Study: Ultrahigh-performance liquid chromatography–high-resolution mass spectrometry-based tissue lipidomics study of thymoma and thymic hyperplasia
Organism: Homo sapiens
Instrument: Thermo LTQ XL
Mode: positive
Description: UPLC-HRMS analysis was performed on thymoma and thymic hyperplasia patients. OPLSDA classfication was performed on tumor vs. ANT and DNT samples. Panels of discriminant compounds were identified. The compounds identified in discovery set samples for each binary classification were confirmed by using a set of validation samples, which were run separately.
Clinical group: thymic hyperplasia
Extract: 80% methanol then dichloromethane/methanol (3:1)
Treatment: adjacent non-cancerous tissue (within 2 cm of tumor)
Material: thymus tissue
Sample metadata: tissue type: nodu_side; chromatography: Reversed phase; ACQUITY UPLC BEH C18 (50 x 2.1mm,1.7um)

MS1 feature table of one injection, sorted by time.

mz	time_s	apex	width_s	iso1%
890.583	469	1.0e4	12	-
810.673	469	1.0e4	14	-
781.558	469	9.9e3	10	-
742.609	469	9.1e3	14	-
495.226	469	9.1e3	8	-
863.634	470	5.4e4	17	-
1046.791	470	3.5e4	14	87
200.181	470	2.1e4	4	-
726.553	470	1.1e4	10	-
338.331	470	1.0e4	6	-
858.598	470	8.9e3	5	-
844.618	471	1.5e4	13	-
406.328	472	2.6e4	14	-
658.540	472	2.5e4	12	-
736.542	472	1.1e4	14	-
167.013	473	5.8e4	58	-
198.309	473	2.9e4	6	-
744.625	473	1.4e4	14	-
702.588	473	1.1e4	13	-
330.336	473	9.0e3	14	-
174.160	474	2.8e4	26	-
724.498	474	2.5e4	8	-
724.565	474	1.9e4	5	-
116.143	474	1.6e4	16	-
750.580	474	1.4e4	10	-
768.630	474	1.3e4	5	-
187.126	474	1.1e4	18	-
785.557	474	9.9e3	5	-
836.579	474	9.8e3	7	-
750.501	474	9.4e3	7	-
719.607	474	2.7e4	12	70
780.551	474	2.1e4	11	44
905.620	474	1.9e4	7	-
214.090	474	9.1e3	20	-
864.636	475	1.9e4	14	-
613.184	475	1.3e4	7	-
608.524	476	7.0e4	8	38
338.342	476	6.8e4	24	-
684.556	476	1.0e4	10	-
767.686	476	9.4e3	17	-
912.644	476	8.9e3	14	-
918.605	477	1.5e4	8	-
412.378	477	1.3e4	48	-
560.500	478	6.9e4	6	25
1098.012	478	5.4e4	5	57
576.474	478	2.6e4	6	39
784.622	478	1.2e4	11	-
795.584	478	1.1e4	6	-
746.531	478	9.5e3	14	-
921.857	479	3.0e4	7	84
745.609	479	1.4e4	8	-
704.560	480	2.4e4	12	40
539.537	481	1.1e4	7	-
735.546	482	7.2e4	4	-
744.606	482	3.1e4	5	-
770.587	482	2.6e4	11	-
782.603	483	1.4e4	11	-
777.561	483	9.4e4	23	21
734.658	483	6.0e4	14	39
734.723	483	3.3e4	11	-
734.857	483	2.4e4	12	-
762.537	483	2.4e4	23	72
734.921	483	2.0e4	8	101
840.577	483	1.8e4	12	-
822.542	483	9.5e3	6	-
734.675	484	6.3e4	10	41
752.560	484	6.3e4	11	62
734.334	484	2.7e4	9	67
734.232	484	1.9e4	8	-
818.521	484	1.5e4	8	-
735.242	484	1.5e4	7	-
1118.910	484	1.2e4	9	-
745.558	484	1.0e4	8	-
735.516	485	5.5e4	11	31
772.523	485	4.1e4	12	34
734.795	485	3.0e4	10	50
163.128	485	3.0e4	6	-
735.448	485	2.6e4	10	-
796.622	485	2.4e4	9	-
734.868	485	2.0e4	8	-
734.996	485	2.0e4	5	145
734.960	485	1.9e4	8	77
734.214	485	1.9e4	6	-
736.888	485	1.8e4	13	-
735.045	485	1.7e4	8	75
198.393	485	1.6e4	8	-
495.232	485	1.4e4	12	-
728.826	485	1.4e4	11	-
846.636	485	1.4e4	12	-
735.167	485	1.3e4	6	-
756.551	486	7.6e4	11	46
760.512	486	4.5e4	5	-
735.670	486	3.5e4	12	-
734.349	486	2.8e4	8	64
183.770	486	2.4e4	11	-
734.313	486	2.2e4	12	60
163.240	486	2.2e4	5	-
850.537	486	2.1e4	11	-
735.313	486	2.0e4	6	211
734.282	486	2.0e4	6	67
